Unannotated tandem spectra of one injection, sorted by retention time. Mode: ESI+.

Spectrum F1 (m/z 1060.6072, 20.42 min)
peak_list <- data.frame(MZ = c(253.0952, 265.1596, 327.3135, 398.3578, 493.3857, 535.2684, 536.0046, 549.2889, 573.5785, 611.4909, 617.4303, 655.4135, 661.5002, 768.5940, 769.9891, 777.3660, 810.3766, 813.4475, 819.4340, 821.7523, 833.4285, 875.6642, 925.7307, 941.5666, 969.3895, 974.3546, 975.6578, 987.7224, 999.5640, 1004.6862, 1017.7501, 1024.6343, 1025.6108, 1042.0457, 1042.7162, 1043.6520),
  height = c(25, 30, 27, 18, 19, 167, 18, 192, 24, 20, 31, 23, 28, 19, 19, 68, 20, 24, 999, 23, 899, 19, 18, 35, 65, 23, 37, 22, 35, 22, 40, 51, 29, 23, 62, 359))

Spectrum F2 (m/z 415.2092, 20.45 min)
peak_list <- data.frame(MZ = c(91.0387, 117.0833, 119.0304, 126.9773, 132.9952, 144.9828, 151.0103, 217.0783, 219.1155, 247.0373, 251.0708, 259.0438, 270.2098, 277.0384, 279.0797, 295.0616, 326.9556, 359.1726, 369.2225, 379.2605, 397.2685, 398.2215),
  height = c(27, 17, 999, 72, 54, 13, 18, 11, 11, 32, 10, 19, 23, 76, 40, 273, 22, 32, 27, 14, 145, 16))

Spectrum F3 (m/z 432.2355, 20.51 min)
peak_list <- data.frame(MZ = c(270.2251, 273.2015, 279.1100, 280.1730, 288.2781, 289.1849, 298.2967, 316.2832, 317.2952, 320.1750, 320.8840, 322.8801, 331.2310, 332.1823, 343.0272, 344.0981, 349.2272, 350.2547, 358.2101, 359.2159, 361.2075, 362.2462, 372.3285, 375.1778, 376.1663, 377.0363, 386.3223, 395.3931, 396.2734, 397.2458, 403.3056, 404.2619, 414.2481, 415.2113, 422.9261, 424.0019),
  height = c(118, 29, 219, 73, 62, 147, 26, 85, 45, 22, 130, 65, 62, 36, 23, 53, 70, 36, 24, 23, 255, 102, 32, 620, 999, 24, 34, 36, 27, 39, 140, 77, 305, 709, 21, 29))

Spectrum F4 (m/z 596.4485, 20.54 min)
peak_list <- data.frame(MZ = c(141.0240, 184.0754, 209.0965, 237.0640, 270.2148, 281.0857, 282.0758, 286.2859, 293.1638, 304.2938, 337.1588, 338.2654, 358.1972, 398.3103, 414.1987, 415.2008, 455.3101, 510.4311, 526.8071, 540.2762, 541.2423, 552.4456, 561.3544, 578.3366, 579.2868),
  height = c(29, 11, 10, 64, 11, 206, 14, 16, 31, 29, 999, 71, 12, 15, 283, 18, 31, 19, 23, 16, 13, 11, 11, 84, 46))

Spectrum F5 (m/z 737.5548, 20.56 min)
peak_list <- data.frame(MZ = c(184.0786, 263.2001, 292.1960, 335.1907, 336.2399, 397.2457, 453.2461, 495.4601, 552.4550, 591.3812, 596.5402, 601.4738, 608.3734, 635.4828, 639.5563, 650.6783, 656.4303, 663.6277, 664.3054, 667.3318, 675.5346, 676.4354, 677.4634, 681.3904, 682.3780, 691.3418, 693.5388, 699.6552, 701.5252, 702.4818, 707.3180, 710.5753, 716.4363, 719.4139, 720.5118, 728.2832),
  height = c(103, 414, 178, 61, 100, 80, 71, 62, 160, 117, 124, 70, 94, 56, 349, 65, 64, 69, 66, 188, 58, 68, 175, 119, 65, 81, 83, 82, 203, 128, 145, 66, 74, 864, 999, 64))

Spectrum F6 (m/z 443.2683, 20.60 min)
peak_list <- data.frame(MZ = c(155.0552, 237.1570, 247.0697, 270.2614, 271.2075, 288.2383, 289.3154, 312.1271, 313.1915, 315.1469, 316.1336, 317.2418, 327.2711, 329.2751, 330.1152, 331.1368, 337.2694, 341.1870, 359.2673, 368.1667, 369.1771, 373.2130, 383.3021, 384.2926, 385.2999, 386.2022, 387.1826, 388.1968, 397.2144, 400.2451, 407.2734, 415.2823, 424.2869, 425.2686, 426.2837),
  height = c(24, 19, 12, 32, 12, 123, 40, 15, 13, 12, 17, 24, 10, 12, 27, 29, 11, 13, 17, 35, 56, 20, 18, 15, 14, 46, 999, 115, 23, 12, 21, 29, 45, 233, 50))

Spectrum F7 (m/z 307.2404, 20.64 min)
peak_list <- data.frame(MZ = c(145.0471, 193.1188, 195.0477, 201.1050, 202.0511, 233.1389, 237.2109, 249.1804, 251.0518, 265.1109, 271.1837, 289.1798, 290.1699),
  height = c(173, 10, 135, 533, 16, 14, 11, 28, 999, 11, 11, 69, 22))

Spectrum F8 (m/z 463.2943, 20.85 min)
peak_list <- data.frame(MZ = c(333.1339, 351.1520, 389.2043, 407.2130, 427.3111, 445.2475, 445.8993),
  height = c(29, 39, 629, 999, 10, 513, 35))

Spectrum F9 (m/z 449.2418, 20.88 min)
peak_list <- data.frame(MZ = c(243.0596, 300.2109, 337.1502, 375.2637, 379.1702, 389.2780, 393.1236, 394.1136, 403.1628, 413.2567, 421.2799, 430.3263, 431.2721, 432.1701, 440.0886, 449.2437),
  height = c(13, 18, 35, 24, 11, 12, 999, 95, 104, 109, 16, 23, 132, 28, 12, 151))

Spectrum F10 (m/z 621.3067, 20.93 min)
peak_list <- data.frame(MZ = c(415.1274, 565.2451, 566.2689, 602.8044, 603.4625, 621.3155),
  height = c(14, 587, 162, 6, 14, 999))

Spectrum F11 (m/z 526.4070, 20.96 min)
peak_list <- data.frame(MZ = c(167.0149, 184.0291, 185.0419, 195.1612, 211.0522, 211.9571, 225.1250, 267.1013, 268.1530, 270.2620, 271.2252, 288.2455, 289.1232, 304.2514, 326.1714, 327.2280, 341.3137, 344.1962, 345.1826, 383.1741, 385.2612, 421.2134, 469.1580, 470.2425, 471.2510, 478.4024, 479.3565, 480.3521, 482.3810, 483.3092, 490.3994, 491.3100, 507.4369, 508.3307, 509.3492, 517.7726),
  height = c(33, 92, 36, 35, 999, 111, 33, 500, 44, 96, 40, 38, 51, 39, 97, 41, 114, 633, 59, 173, 538, 74, 40, 138, 62, 133, 39, 50, 212, 67, 53, 34, 179, 948, 690, 62))

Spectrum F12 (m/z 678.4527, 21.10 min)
peak_list <- data.frame(MZ = c(177.0087, 177.7888, 183.9830, 185.0081, 221.0746, 233.0605, 234.1483, 291.1268, 309.0708, 335.1021, 535.3542, 537.4679, 573.5179, 617.3832, 618.4136, 622.3818, 643.3649, 660.4167, 661.4352, 662.5423),
  height = c(999, 18, 266, 11, 25, 28, 19, 52, 24, 39, 19, 13, 14, 21, 77, 16, 11, 54, 671, 11))

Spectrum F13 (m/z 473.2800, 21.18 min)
peak_list <- data.frame(MZ = c(151.0791, 163.0978, 311.1281, 323.1241, 361.1435, 365.1631, 373.1902, 389.2303, 390.9836, 399.1913, 403.1585, 417.1974, 437.2561, 455.2566),
  height = c(25, 29, 290, 63, 14, 19, 15, 999, 14, 82, 18, 266, 11, 246))

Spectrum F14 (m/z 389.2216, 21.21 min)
peak_list <- data.frame(MZ = c(129.0052, 137.0433, 175.1861, 203.1060, 241.1369, 245.1293, 263.1729, 269.1754, 270.3197, 277.1179, 279.1885, 286.2690, 287.1903, 288.3079, 289.2314, 298.2599, 299.3083, 305.1711, 314.2204, 315.1819, 316.2993, 319.1701, 329.2546, 331.2687, 332.2725, 333.1646, 334.1576, 343.2414, 345.1989, 347.2113, 351.2940, 353.1864, 361.2894, 370.3328, 371.2438, 372.1876),
  height = c(190, 38, 26, 27, 31, 33, 40, 45, 92, 42, 50, 30, 41, 47, 31, 149, 42, 30, 45, 305, 38, 32, 44, 41, 712, 999, 70, 65, 27, 46, 37, 70, 79, 153, 503, 67))

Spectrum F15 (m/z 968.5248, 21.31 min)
peak_list <- data.frame(MZ = c(289.1669, 419.2419, 487.5209, 493.3490, 499.3690, 573.3392, 577.5121, 703.3563, 708.6475, 726.3500, 741.4378, 759.3173, 777.6080, 817.4443, 828.4745, 835.3950, 839.4542, 844.5675, 848.6072, 853.4902, 855.2778, 857.4873, 859.4724, 880.8217, 883.4907, 898.5138, 908.5289, 914.6160, 915.6279, 924.6394, 926.8384, 932.8224, 933.5699, 950.6720, 951.4941, 952.3735),
  height = c(24, 83, 16, 53, 21, 89, 21, 999, 38, 17, 21, 80, 22, 337, 28, 81, 28, 17, 19, 46, 25, 358, 16, 18, 33, 28, 21, 22, 19, 53, 19, 30, 29, 217, 536, 27))

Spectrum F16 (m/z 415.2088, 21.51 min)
peak_list <- data.frame(MZ = c(91.0479, 97.0211, 109.0739, 117.0246, 119.0659, 127.0175, 133.0017, 144.9994, 151.0153, 247.0671, 259.0570, 270.2537, 271.2381, 277.0714, 279.1084, 288.2475, 295.0841, 298.2978, 359.1731, 397.2635),
  height = c(30, 10, 12, 15, 999, 74, 54, 11, 19, 31, 18, 40, 11, 76, 35, 10, 276, 21, 19, 63))

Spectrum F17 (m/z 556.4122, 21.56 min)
peak_list <- data.frame(MZ = c(181.1091, 197.0246, 241.0544, 270.2462, 286.2551, 296.1741, 297.1132, 304.2457, 374.1977, 415.2561, 500.3350, 512.4568, 538.3184, 539.3765, 556.4200),
  height = c(12, 25, 26, 999, 20, 11, 493, 19, 77, 59, 37, 14, 69, 71, 105))

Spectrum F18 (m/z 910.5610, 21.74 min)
peak_list <- data.frame(MZ = c(283.0912, 284.1044, 287.0508, 321.2202, 509.2270, 543.4091, 561.4008, 599.5160, 601.7026, 617.4117, 626.4606, 628.5723, 649.7978, 650.5547, 651.6141, 668.6299, 707.5717, 725.3505, 726.0767, 763.4964, 769.6313, 781.4030, 782.2198, 796.4381, 819.5748, 823.6234, 837.4796, 850.3754, 851.6268, 854.5974, 866.3774, 867.7656, 874.3316, 875.6352, 892.5832, 893.7473),
  height = c(203, 43, 39, 22, 235, 19, 27, 16, 14, 17, 24, 67, 158, 999, 27, 23, 50, 303, 20, 151, 18, 582, 25, 18, 176, 24, 359, 25, 25, 28, 21, 22, 31, 108, 156, 39))

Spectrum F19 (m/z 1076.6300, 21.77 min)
peak_list <- data.frame(MZ = c(265.1950, 266.0981, 290.8200, 401.2667, 550.4517, 551.3657, 577.4161, 618.2950, 623.4171, 645.4005, 688.4181, 733.5331, 741.5247, 749.1990, 793.5727, 814.7443, 833.6462, 834.6143, 835.4781, 856.6547, 893.6548, 901.4774, 917.4928, 929.2088, 933.4229, 967.6522, 992.3690, 995.4331, 1030.6290, 1031.6331, 1032.8048, 1039.3981, 1043.2516, 1046.9696, 1058.6423, 1059.5872),
  height = c(66, 47, 46, 44, 279, 67, 94, 66, 82, 44, 63, 74, 51, 79, 49, 43, 128, 564, 999, 61, 64, 49, 50, 101, 125, 54, 63, 77, 63, 42, 99, 53, 47, 61, 232, 227))

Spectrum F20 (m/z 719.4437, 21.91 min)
peak_list <- data.frame(MZ = c(184.0164, 267.0292, 366.2296, 368.1313, 432.2234, 460.1694, 478.1361, 488.2483, 516.2282, 526.2114, 534.1576, 544.2724, 544.9230, 572.2653, 582.3415, 590.2670, 600.3229, 638.4579, 656.4084, 689.3635, 701.4601),
  height = c(12, 17, 28, 29, 13, 20, 49, 199, 121, 12, 199, 999, 36, 28, 24, 40, 196, 28, 95, 14, 12))

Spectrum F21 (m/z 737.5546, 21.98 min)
peak_list <- data.frame(MZ = c(184.0870, 263.2761, 265.2725, 397.2195, 453.2210, 475.2951, 477.5120, 503.1607, 529.5121, 552.6093, 562.2177, 596.5443, 601.5958, 631.8541, 639.5665, 640.5011, 645.2480, 657.9153, 664.3931, 667.5681, 677.3654, 678.4047, 679.6680, 681.4989, 691.5135, 693.5398, 695.4026, 699.4519, 700.8926, 701.5650, 702.2780, 707.4615, 719.4470, 720.5195, 728.2470, 729.1525),
  height = c(110, 531, 54, 70, 87, 64, 90, 61, 53, 233, 111, 75, 72, 123, 448, 69, 66, 71, 64, 139, 266, 154, 57, 152, 84, 65, 89, 81, 65, 110, 225, 214, 999, 588, 113, 73))

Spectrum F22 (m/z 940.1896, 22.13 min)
peak_list <- data.frame(MZ = c(339.9591, 538.1299, 566.1364, 584.1262, 923.0303),
  height = c(74, 19, 999, 122, 105))

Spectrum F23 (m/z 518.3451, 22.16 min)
peak_list <- data.frame(MZ = c(245.1695, 262.1963, 264.2182, 280.2574, 315.2502, 375.2396, 377.2953, 378.2284, 382.3208, 389.1876, 399.2875, 435.3483, 443.3250, 444.3718, 445.3032, 448.2607, 449.2760, 457.3191, 458.1610, 459.2178, 460.3351, 461.2577, 462.2562, 472.3290, 473.4215, 474.4381, 482.7243, 483.4097, 488.6511, 490.3365, 496.2785, 499.3907, 500.3678, 501.3067, 507.6549, 509.8937),
  height = c(43, 385, 41, 79, 44, 45, 62, 47, 37, 102, 41, 85, 83, 87, 226, 37, 36, 36, 42, 175, 51, 251, 499, 139, 54, 43, 93, 276, 68, 65, 40, 114, 999, 475, 84, 73))

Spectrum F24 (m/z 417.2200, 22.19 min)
peak_list <- data.frame(MZ = c(119.0433, 120.0533, 121.0519, 129.0403, 130.0495, 157.0469, 164.9737, 233.1063, 279.1012, 297.1104, 305.0697, 311.1109, 323.1235, 343.1570, 347.1204, 349.1366, 361.1423, 375.1284, 389.2080, 398.3716, 399.2132, 400.1708, 417.2165),
  height = c(32, 22, 30, 232, 17, 12, 13, 17, 11, 73, 31, 81, 40, 22, 66, 10, 999, 59, 798, 14, 216, 10, 58))

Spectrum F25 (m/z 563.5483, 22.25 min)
peak_list <- data.frame(MZ = c(219.1877, 247.1753, 265.2443, 270.2772, 281.1195, 282.2567, 303.2240, 304.1747, 305.2697, 327.2517, 341.2232, 342.4150, 351.2108, 352.3204, 401.0104, 421.2377, 433.3086, 475.0470, 476.1508, 481.4022, 489.3811, 492.4584, 493.3795, 494.3000, 507.2933, 508.3594, 517.4460, 520.3120, 521.2498, 527.3657, 528.4174, 535.3632, 545.3649, 546.4105, 547.4090, 554.6961),
  height = c(36, 27, 27, 25, 20, 999, 41, 50, 33, 18, 26, 36, 76, 16, 23, 70, 16, 59, 23, 22, 24, 42, 80, 31, 76, 39, 31, 16, 23, 109, 48, 18, 692, 154, 35, 27))

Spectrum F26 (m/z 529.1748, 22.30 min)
peak_list <- data.frame(MZ = c(155.0324, 177.0320, 269.1353, 270.2203, 288.1975, 291.2536, 304.2852, 315.1945, 316.2755, 329.2322, 332.2575, 333.2674, 335.2895, 339.9647, 385.3063, 387.2283, 388.2360, 399.2707, 403.1627, 409.2418, 413.2950, 417.2241, 437.3096, 441.3259, 455.2433, 456.2785, 457.2649, 472.3454, 473.2362, 474.0309, 483.3217, 485.3407, 493.3726, 510.3812, 511.9403, 520.0230),
  height = c(46, 11, 18, 20, 11, 12, 13, 27, 26, 29, 49, 13, 11, 64, 14, 58, 44, 16, 26, 13, 16, 13, 14, 14, 176, 42, 11, 23, 579, 12, 13, 26, 27, 82, 999, 18))

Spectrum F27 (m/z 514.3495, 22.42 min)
peak_list <- data.frame(MZ = c(227.1064, 244.2278, 270.2500, 271.1793, 288.2622, 298.2923, 316.3335, 329.0512, 332.3725, 385.2387, 399.2983, 400.4233, 415.2199, 441.2267, 442.3221, 443.3443, 444.3814, 453.4390, 457.4436, 458.2903, 459.3220, 468.3870, 469.2426, 472.3126, 478.3798, 479.2900, 495.3873, 496.3931, 497.2981, 505.5673),
  height = c(17, 13, 150, 31, 46, 11, 12, 17, 15, 51, 28, 15, 15, 999, 11, 45, 30, 13, 12, 40, 27, 17, 48, 10, 12, 28, 41, 144, 437, 57))

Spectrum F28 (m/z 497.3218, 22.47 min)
peak_list <- data.frame(MZ = c(104.0665, 184.0283, 185.0318, 270.2904, 288.2700, 291.1386, 303.2134, 311.1497, 341.4173, 342.2825, 367.2215, 371.1837, 381.1649, 385.2169, 395.2332, 397.2183, 423.2824, 427.3927, 437.3366, 439.2758, 441.2084, 442.1980, 451.2773, 453.4324, 455.2956, 459.3249, 461.1699, 462.2007, 467.4359, 469.3686, 478.4415, 479.3361, 480.3467),
  height = c(10, 55, 18, 15, 16, 23, 31, 18, 11, 49, 65, 18, 48, 25, 30, 18, 26, 14, 14, 11, 999, 123, 65, 14, 12, 20, 78, 14, 12, 35, 40, 651, 114))

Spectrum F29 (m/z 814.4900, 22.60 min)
peak_list <- data.frame(MZ = c(184.0278, 505.2592, 549.2974, 573.3190, 627.5694, 628.5495, 629.5607, 630.2618, 673.5174, 699.3209, 716.5851, 727.5245, 778.5384, 779.5068, 796.5938, 797.5496),
  height = c(26, 11, 105, 14, 39, 55, 999, 32, 19, 12, 16, 12, 16, 11, 98, 231))

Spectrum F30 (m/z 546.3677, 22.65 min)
peak_list <- data.frame(MZ = c(177.0471, 210.1589, 227.1914, 249.0523, 278.0640, 335.2957, 399.2866, 403.2114, 441.3210, 459.2816, 487.3201, 490.3020, 510.5850, 511.3546, 518.3030, 527.4855, 528.3995, 529.3536, 530.4979),
  height = c(77, 10, 11, 142, 26, 11, 10, 26, 14, 24, 74, 53, 26, 35, 24, 13, 195, 999, 14))

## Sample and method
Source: Homo sapiens
Mass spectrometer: LTQ Orbitrap Velos
Preparation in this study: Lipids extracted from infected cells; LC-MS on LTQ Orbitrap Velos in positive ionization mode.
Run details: method: lipidomics, positive ionization, LTQ Orbitrap Velos; material: cells; strain: 2B4; time: 36 h post-infection; treatment: mock infection; dose: MOI 5
Project: Lipidomics charactarization of SARS infected 2B4 cells positive ionization
